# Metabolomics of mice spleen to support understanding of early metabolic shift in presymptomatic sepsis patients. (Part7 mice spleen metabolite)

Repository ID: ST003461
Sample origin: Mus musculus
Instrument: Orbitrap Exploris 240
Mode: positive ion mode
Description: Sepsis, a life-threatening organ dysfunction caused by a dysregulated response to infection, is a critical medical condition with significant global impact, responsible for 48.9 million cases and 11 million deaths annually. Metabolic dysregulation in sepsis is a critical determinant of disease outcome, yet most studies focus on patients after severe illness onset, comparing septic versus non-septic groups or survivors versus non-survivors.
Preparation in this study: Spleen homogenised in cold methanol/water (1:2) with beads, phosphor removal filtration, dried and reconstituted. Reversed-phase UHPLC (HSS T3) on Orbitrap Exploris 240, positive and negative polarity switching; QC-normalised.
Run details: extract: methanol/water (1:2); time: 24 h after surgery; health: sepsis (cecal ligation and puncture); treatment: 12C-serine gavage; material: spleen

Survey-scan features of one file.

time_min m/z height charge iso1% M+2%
7.47 309.227 1.4e6 - - -
7.47 707.639 1.2e6 - - -
7.47 933.766 1.0e6 2 81 -
7.47 942.517 9.0e5 - - -
7.47 807.783 8.9e5 3 105 -
7.49 771.036 1.1e6 - - -
7.49 642.698 8.4e5 - - -
7.49 255.157 6.0e5 - - -
7.49 771.437 5.9e5 - - -
7.49 167.107 4.1e5 - - -
7.50 563.309 1.5e6 - - -
7.50 563.109 1.4e6 - - -
7.50 562.908 1.1e6 - - -
7.50 771.238 1.0e6 - - -
7.50 770.836 8.7e5 - - -
7.50 563.510 8.7e5 - - -
7.52 965.744 2.0e6 - - -
7.52 965.493 1.9e6 2 121 -
7.52 937.509 1.5e6 3 149 -
7.52 966.245 1.1e6 - - -
7.52 772.598 5.4e5 - - -
7.52 857.135 2.8e5 - - -
7.53 293.196 4.7e5 - - -
7.53 856.800 4.7e5 - - -
7.53 170.118 2.7e5 - - -
7.56 212.165 1.2e6 - - -
7.57 158.027 2.1e6 - - -
7.57 236.072 2.0e6 - - -
7.58 197.151 8.0e5 - - -
7.58 109.065 6.6e5 - - -
7.58 151.112 3.7e5 - - -
7.59 287.149 2.1e6 - - -
7.59 214.180 1.7e6 - - -
7.59 347.170 1.1e6 - - -
7.59 268.188 7.9e5 - - -
7.59 236.162 7.3e5 - - -
7.62 207.138 2.4e6 - - -
7.62 247.130 9.3e5 - - -
7.63 203.128 1.2e6 - - -
7.63 181.122 1.1e6 - - -
7.63 461.291 7.7e5 - - -
7.63 216.196 7.5e5 - - -
7.63 439.278 6.8e5 - - -
7.63 225.110 5.0e5 - - -
7.63 238.178 4.4e5 - - -
7.63 217.143 3.9e5 - - -
7.63 213.148 2.9e5 - - -
7.64 483.304 8.4e5 - - -
7.64 505.317 8.2e5 - - -
7.65 549.344 7.3e5 - - -
7.65 527.330 6.6e5 - - -
7.65 628.604 3.1e5 - - -
7.66 87.044 2.4e6 - - -
7.66 683.545 1.6e6 - - -
7.66 820.053 1.4e6 - - -
7.66 205.143 1.4e6 - - -
7.66 683.378 1.4e6 3 80 -
7.66 381.254 1.1e6 - - -
7.66 819.852 9.7e5 - - -
7.66 683.879 8.7e5 - - -
7.66 820.455 8.1e5 - - -
7.66 819.653 5.8e5 - - -
7.66 683.211 5.0e5 - - -
7.66 223.132 3.7e5 - - -
7.66 593.370 3.5e5 - - -
7.67 257.222 1.3e6 - - -
7.67 186.149 7.4e5 - - -
7.67 241.141 6.8e5 - - -
7.67 187.133 4.5e5 - - -
7.67 201.148 3.5e5 - - -
7.67 137.096 2.8e5 - - -
7.68 332.161 2.5e6 1 18 -
7.68 315.134 6.8e5 - - -
7.68 144.138 6.7e5 - - -
7.68 337.116 6.3e5 - - -
7.68 384.296 4.9e5 - - -
7.68 169.122 3.4e5 - - -
7.69 163.075 8.4e5 - - -
7.69 367.269 4.2e5 - - -
7.69 239.127 3.0e5 - - -
7.69 261.110 3.0e5 - - -
7.71 259.238 1.6e6 - - -
7.71 235.169 3.1e5 - - -
7.71 249.185 2.7e5 - - -
7.73 266.173 2.5e6 - - -
7.73 217.122 1.0e6 - - -
7.73 267.195 4.4e5 - - -
7.73 200.164 4.3e5 - - -
7.73 198.185 3.5e5 - - -
7.74 495.224 1.2e6 - - -
7.74 299.062 9.7e5 - - -
7.74 192.138 5.0e5 - - -
7.75 113.060 8.6e5 - - -
7.75 304.175 7.5e5 - - -
7.75 233.117 3.9e5 - - -
7.75 789.101 3.1e5 - - -
7.76 229.180 2.4e6 - - -
7.76 149.023 2.4e6 - - -
7.76 266.152 2.3e6 1 14 -
7.76 177.055 2.3e6 - - -
7.76 243.195 1.5e6 - - -
7.76 298.178 1.3e6 - - -
7.76 242.212 9.1e5 - - -
7.76 95.085 7.6e5 - - -
7.76 227.212 7.0e5 - - -
7.76 832.970 4.7e5 - - -
7.76 199.180 4.2e5 - - -
7.76 246.222 4.1e5 - - -
7.77 107.049 2.2e6 - - -
7.77 202.078 1.6e6 - - -
7.77 762.981 6.7e5 - - -
7.77 133.101 3.1e5 - - -
7.77 151.148 3.1e5 - - -
7.77 249.149 3.0e5 - - -
7.78 109.101 1.3e6 - - -
7.78 235.133 4.4e5 - - -
7.78 127.112 4.1e5 - - -
7.78 658.287 3.5e5 - - -
7.78 617.356 2.8e5 - - -
7.79 241.177 5.6e5 - - -
7.79 255.158 4.4e5 - - -
7.79 255.195 2.9e5 - - -
7.80 195.138 3.7e5 - - -
7.81 346.222 8.6e5 - - -
7.81 175.112 5.9e5 - - -
7.81 191.164 5.0e5 - - -
7.81 217.143 3.3e5 - - -
7.81 219.138 2.9e5 - - -
7.82 225.061 1.9e6 - - -
7.82 225.043 7.2e5 - - -
7.82 264.055 4.7e5 - - -
7.82 304.894 4.1e5 - - -
7.84 448.218 2.0e6 - - -
7.84 240.196 6.3e5 - - -
7.84 215.164 3.9e5 - - -
7.84 183.138 3.6e5 - - -
7.85 265.104 1.1e6 - - -
7.85 170.154 7.5e5 - - -
7.85 237.157 6.9e5 - - -
7.85 308.170 5.4e5 - - -
7.85 241.141 4.5e5 - - -
7.85 201.149 3.4e5 - - -
7.86 81.070 4.9e5 - - -
7.86 237.147 4.8e5 - - -
7.86 137.132 3.0e5 - - -
7.87 317.243 6.5e5 - - -
7.87 102.091 3.1e5 - - -
7.87 185.154 2.7e5 - - -
7.89 174.992 1.5e6 - - -
7.89 534.255 1.1e6 - - -
7.89 350.987 6.7e5 - - -
7.89 348.990 6.5e5 - - -
7.89 254.994 6.0e5 - - -
7.89 98.984 5.7e5 - - -
7.89 176.989 4.5e5 - - -
7.90 392.228 5.4e5 - - -
7.90 831.139 4.0e5 - - -
7.90 244.206 3.9e5 - - -
7.90 923.594 2.6e5 - - -
7.91 831.238 4.1e5 - - -
7.92 308.186 4.0e5 - - -
7.92 197.154 3.6e5 - - -
7.93 202.180 8.1e5 - - -
7.93 266.139 3.3e5 - - -
7.95 620.292 7.4e5 - - -
7.95 242.212 4.6e5 - - -
7.97 225.149 1.6e6 - - -
7.97 396.274 3.1e5 - - -
7.97 369.384 3.1e5 - - -
7.98 139.148 1.4e6 - - -
7.98 81.070 1.3e6 - - -
7.98 177.127 6.1e5 - - -
7.98 97.101 5.5e5 - - -
7.98 135.080 3.8e5 - - -
7.98 277.179 3.2e5 - - -
7.99 309.204 4.9e5 - - -
7.99 427.317 3.0e5 - - -
7.99 187.148 2.9e5 - - -
7.99 205.159 2.7e5 - - -
8.00 223.169 2.8e5 - - -
8.01 209.154 1.4e6 - - -
8.01 225.196 1.2e6 - - -
8.01 285.206 3.1e5 - - -
8.01 267.195 2.9e5 - - -
8.01 213.149 2.8e5 - - -
8.02 228.268 7.0e5 - - -
8.03 295.190 5.2e5 - - -
8.03 446.238 4.1e5 - - -
8.03 318.281 4.0e5 - - -
8.03 355.246 3.2e5 - - -
8.03 299.062 2.8e5 - - -
8.03 297.242 2.7e5 - - -
8.04 198.185 9.5e5 - - -
8.05 381.298 1.3e6 1 26 -
8.07 288.290 1.0e6 1 18 -
8.07 227.200 7.3e5 - - -
8.07 376.298 5.2e5 - - -
8.07 384.274 3.7e5 - - -
8.07 210.185 3.1e5 - - -
8.08 302.269 1.4e6 - - -
8.08 437.194 1.1e6 - - -
8.08 446.254 7.1e5 - - -
8.08 119.086 6.8e5 - - -
8.08 648.149 5.7e5 - - -
8.08 341.305 3.5e5 - - -
8.08 319.175 3.4e5 - - -
8.08 173.154 3.4e5 - - -
8.08 281.138 3.3e5 - - -
8.08 460.270 3.2e5 - - -
8.09 249.206 1.7e6 1 13 -
8.09 684.164 1.5e6 1 38 -
8.09 68.576 7.2e5 - - -
8.09 359.316 6.5e5 - - -
8.09 171.138 5.3e5 - - -
8.09 620.363 4.4e5 - - -
8.09 184.170 3.7e5 - - -
8.09 271.188 2.9e5 - - -
8.10 219.138 1.2e6 1 15 -
8.10 254.211 4.8e5 - - -
8.10 272.222 3.9e5 - - -
8.11 230.248 8.2e5 - - -
8.11 214.253 4.9e5 - - -
8.12 217.122 7.4e5 - - -
8.13 171.102 1.9e6 - - -
8.13 189.112 7.5e5 - - -
8.13 129.055 7.1e5 - - -
8.13 143.070 4.0e5 - - -
8.13 331.217 3.3e5 - - -
8.14 227.164 2.1e6 1 16 -
8.14 209.154 1.5e6 1 14 -
8.14 249.146 8.6e5 - - -
8.14 253.180 4.5e5 - - -
8.14 135.117 3.9e5 - - -
8.14 706.328 3.7e5 - - -
8.14 430.347 3.1e5 - - -
8.14 253.141 2.8e5 - - -
8.15 278.209 1.3e6 1 16 -
8.15 221.117 1.3e6 - - -
8.15 277.180 1.1e6 1 20 -
8.15 310.235 7.9e5 - - -
8.15 177.127 4.0e5 - - -
8.15 294.206 3.8e5 - - -
8.15 219.174 2.9e5 - - -
8.15 153.127 2.8e5 - - -
8.16 290.269 1.0e6 - - -
8.16 135.080 6.6e5 - - -
8.16 201.127 4.1e5 - - -
8.16 149.096 3.4e5 - - -
8.18 172.170 1.8e6 1 9 -
8.18 387.193 3.3e5 - - -
8.22 347.125 1.4e6 1 21 -
8.22 311.128 5.6e5 - - -
8.22 223.075 3.4e5 - - -
8.22 356.186 3.1e5 - - -
8.23 230.248 4.2e5 - - -
8.24 177.055 7.2e5 - - -
8.24 163.039 4.1e5 - - -
8.24 129.127 3.5e5 - - -
8.25 69.070 1.3e6 - - -
8.25 239.162 8.8e5 - - -
8.25 251.128 4.3e5 - - -
8.25 203.143 2.8e5 - - -
8.26 111.117 9.2e5 - - -
8.26 601.876 8.6e5 - - -
8.26 304.300 7.5e5 1 30 -
8.26 263.081 5.1e5 - - -
8.26 558.352 3.4e5 - - -
8.27 297.082 2.2e6 - - -
8.27 337.075 7.4e5 - - -
8.27 229.143 5.8e5 - - -
8.27 299.062 5.7e5 - - -
8.27 332.120 5.6e5 - - -
8.27 299.078 3.5e5 - - -
8.28 288.290 1.6e6 1 21 -
8.28 315.093 1.0e6 - - -
8.28 469.296 9.6e5 - - -
8.28 447.283 6.7e5 - - -
8.28 744.453 6.0e5 - - -
8.28 224.062 5.4e5 - - -
8.28 225.060 5.1e5 - - -
8.28 788.480 4.8e5 - - -
8.28 430.888 4.5e5 - - -
8.28 298.082 4.5e5 - - -
8.28 432.885 4.4e5 - - -
8.30 268.227 7.3e5 1 19 -
8.30 656.400 4.8e5 - - -
8.32 325.201 6.1e5 - - -
8.32 689.427 4.0e5 2 91 -
8.32 337.271 3.6e5 - - -
8.32 167.143 3.6e5 - - -
8.32 567.364 3.0e5 - - -
8.32 711.440 2.9e5 - - -
8.33 645.401 1.1e6 2 85 -
8.33 667.414 8.3e5 2 69 -
8.33 185.154 4.1e5 - - -
8.34 601.374 2.2e6 2 67 -
8.34 623.388 1.7e6 2 74 -
8.34 249.183 8.1e5 - - -
8.34 135.117 4.0e5 - - -
8.34 153.127 2.9e5 - - -
8.35 191.179 8.1e5 1 13 -
8.35 310.201 7.9e5 - - -
8.35 209.190 6.9e5 - - -
8.35 315.157 2.9e5 - - -
8.35 237.185 2.7e5 - - -
8.36 469.296 2.6e6 2 51 -
8.36 327.078 2.5e6 1 21 -
8.36 294.206 1.2e6 - - -
8.36 876.532 6.8e5 1 56 -
8.36 221.117 5.1e5 - - -
8.36 920.560 4.4e5 1 48 -
8.36 272.259 3.2e5 - - -
8.37 447.283 2.1e6 2 43 -
8.37 788.480 1.5e6 1 49 -
8.37 425.270 1.3e6 2 52 -
8.37 832.505 1.1e6 1 50 15
8.37 288.253 2.9e5 - - -
8.38 700.427 2.0e6 1 43 10
8.38 656.401 1.9e6 1 40 -
8.38 744.453 1.8e6 1 43 13
8.38 231.159 1.4e6 - - -
8.38 175.096 6.6e5 - - -
8.38 403.257 6.1e5 2 39 -
8.38 101.023 4.8e5 - - -
8.38 211.169 4.6e5 - - -
8.38 119.034 4.1e5 - - -
8.38 269.173 3.8e5 - - -
8.39 612.374 1.5e6 1 40 -
8.39 568.348 1.2e6 1 37 -
8.39 524.322 9.0e5 1 31 -
8.39 480.296 6.0e5 1 29 -
8.39 436.269 3.7e5 1 26 -
8.40 309.206 1.7e6 1 20 -
8.42 367.257 5.0e5 - - -
8.44 239.164 1.8e6 1 14 -
8.44 183.102 5.0e5 - - -
8.44 256.191 3.7e5 - - -
8.44 330.227 3.2e5 - - -
8.45 310.201 8.5e5 - - -
8.45 205.159 3.9e5 - - -
8.45 368.301 3.7e5 - - -
8.47 301.249 6.6e5 - - -
8.48 291.196 1.0e6 1 21 -
8.48 331.188 8.4e5 1 21 -
8.48 165.055 3.7e5 - - -
8.48 253.143 3.3e5 - - -
8.49 365.278 7.2e5 - - -
8.50 240.232 3.6e5 - - -
8.50 186.185 3.2e5 - - -
8.51 280.248 7.6e5 - - -
8.53 277.180 2.6e6 1 20 -
8.53 354.285 2.0e6 1 21 -
8.53 203.107 1.8e6 1 15 -
8.53 221.117 1.4e6 1 12 -
8.53 238.144 6.3e5 - - -
8.53 263.222 4.7e5 - - -
8.53 294.206 4.2e5 - - -
8.53 315.135 3.6e5 - - -
8.53 320.243 3.4e5 - - -
8.54 230.211 3.6e5 - - -
8.61 235.169 1.2e6 1 12 -
8.61 256.300 7.8e5 1 21 -
8.66 294.920 2.8e5 - - -
8.67 267.157 8.9e5 - - -
8.67 189.112 6.6e5 - - -
8.67 129.055 5.9e5 - - -
8.67 87.044 5.5e5 - - -
8.67 101.060 3.7e5 - - -
8.69 682.290 5.4e5 - - -
8.69 332.280 4.7e5 - - -
8.69 297.242 4.5e5 - - -
8.69 337.235 4.3e5 - - -
8.69 279.232 3.8e5 - - -
8.69 315.253 3.5e5 - - -
8.70 189.073 1.3e6 1 8 -
8.70 382.295 4.6e5 - - -
8.71 315.264 8.0e5 1 16 -
8.72 297.204 5.4e5 1 18 -
8.72 490.293 3.3e5 - - -
8.75 219.174 3.5e5 - - -
8.76 212.201 5.1e5 - - -
8.76 279.204 3.5e5 - - -
8.77 98.984 3.4e5 - - -
8.77 353.266 3.1e5 - - -
8.77 163.075 3.1e5 - - -
8.77 177.127 2.9e5 - - -
8.77 211.109 2.7e5 - - -
8.80 451.276 1.2e6 1 25 -
8.80 581.232 5.1e5 - - -
8.80 474.354 4.1e5 - - -
8.80 613.169 3.5e5 - - -
8.81 429.340 2.0e6 - - -
8.81 540.269 1.6e6 1 41 -
8.81 444.362 1.6e6 1 29 -
8.81 841.653 1.5e6 - - -
8.81 376.293 1.1e6 - - -
8.81 467.239 1.0e6 1 34 -
8.81 213.149 8.8e5 - - -
8.81 879.552 8.6e5 - - -
8.81 91.738 7.4e5 - - -
